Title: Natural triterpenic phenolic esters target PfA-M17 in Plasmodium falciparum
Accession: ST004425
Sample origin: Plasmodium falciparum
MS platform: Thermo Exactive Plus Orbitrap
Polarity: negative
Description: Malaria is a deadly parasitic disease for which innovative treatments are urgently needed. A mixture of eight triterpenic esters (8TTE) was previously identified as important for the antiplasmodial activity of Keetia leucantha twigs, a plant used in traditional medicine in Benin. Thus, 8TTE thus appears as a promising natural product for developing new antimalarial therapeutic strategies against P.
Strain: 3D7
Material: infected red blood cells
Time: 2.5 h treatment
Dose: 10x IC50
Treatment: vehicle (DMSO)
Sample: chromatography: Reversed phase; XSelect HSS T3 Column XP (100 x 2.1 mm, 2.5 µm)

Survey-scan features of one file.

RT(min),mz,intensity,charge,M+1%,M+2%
21.79,354.266,7.2e5,1,22,-
21.79,500.280,6.3e5,1,24,-
21.82,521.397,9.3e5,1,36,-
21.82,484.377,9.0e5,1,27,-
21.84,507.418,2.0e6,1,32,7
21.87,492.407,1.1e6,1,33,-
21.88,434.292,8.8e5,1,27,-
21.88,406.345,6.8e5,1,27,-
21.90,624.606,5.1e5,1,51,-
21.91,317.213,9.8e5,1,23,-
21.91,653.568,6.3e5,-,-,-
21.92,277.181,1.7e6,1,19,-
21.92,334.239,1.1e6,1,23,-
21.92,415.355,2.3e6,1,26,-
21.93,498.356,5.0e5,1,28,-
21.94,254.249,3.9e6,1,17,-
21.94,488.413,3.7e6,-,-,-
21.94,855.789,1.7e6,1,55,15
21.94,503.424,7.8e5,1,29,-
21.94,421.309,7.4e5,1,24,-
21.95,533.416,1.6e6,1,27,7
21.95,387.324,5.8e5,-,-,-
21.96,783.696,1.3e6,1,46,12
21.96,765.685,7.9e5,1,53,-
21.96,532.420,7.9e5,-,-,-
21.98,391.275,2.0e6,1,21,28
21.98,443.350,5.8e5,1,27,-
21.99,652.565,1.6e6,-,-,-
21.99,360.276,9.8e5,1,22,-
21.99,477.335,5.6e5,1,28,-
21.99,429.333,5.5e5,1,25,-
21.99,396.276,5.1e5,1,24,-
22.00,449.340,1.1e6,1,30,-
22.01,489.360,5.4e5,1,37,-
22.04,370.261,5.7e5,1,23,-
22.05,497.397,6.2e5,1,25,-
22.06,526.460,1.2e6,1,36,-
22.07,395.293,1.0e6,1,23,-
22.07,528.275,5.2e5,1,26,-
22.08,466.366,6.9e5,1,26,-
22.09,568.507,1.7e6,1,36,-
22.12,429.371,7.0e5,1,24,-
22.12,434.292,4.8e5,1,28,-
22.13,447.337,7.8e5,1,28,25
22.14,341.318,4.4e6,1,21,-
22.15,430.330,7.0e5,1,24,-
22.16,411.360,3.7e6,1,27,3
22.16,387.324,1.1e6,-,-,-
22.19,483.382,1.5e6,1,29,-
22.21,469.439,6.1e5,1,30,-
22.24,599.322,1.1e6,1,32,-
22.28,341.282,5.6e5,1,20,-
22.30,455.314,5.9e5,1,26,-
22.32,326.271,3.3e6,1,19,-
22.33,388.287,4.7e5,1,26,-
22.34,524.301,7.4e5,1,26,-
22.35,448.308,4.9e6,1,30,4
22.36,469.402,2.0e6,1,30,5
22.36,511.305,1.7e6,1,26,-
22.40,397.308,1.3e6,1,24,-
22.40,354.266,9.9e5,1,21,-
22.41,469.366,2.4e6,1,28,4
22.41,445.322,5.3e5,1,26,25
22.42,526.460,1.8e6,1,31,6
22.43,441.335,3.0e6,1,26,3
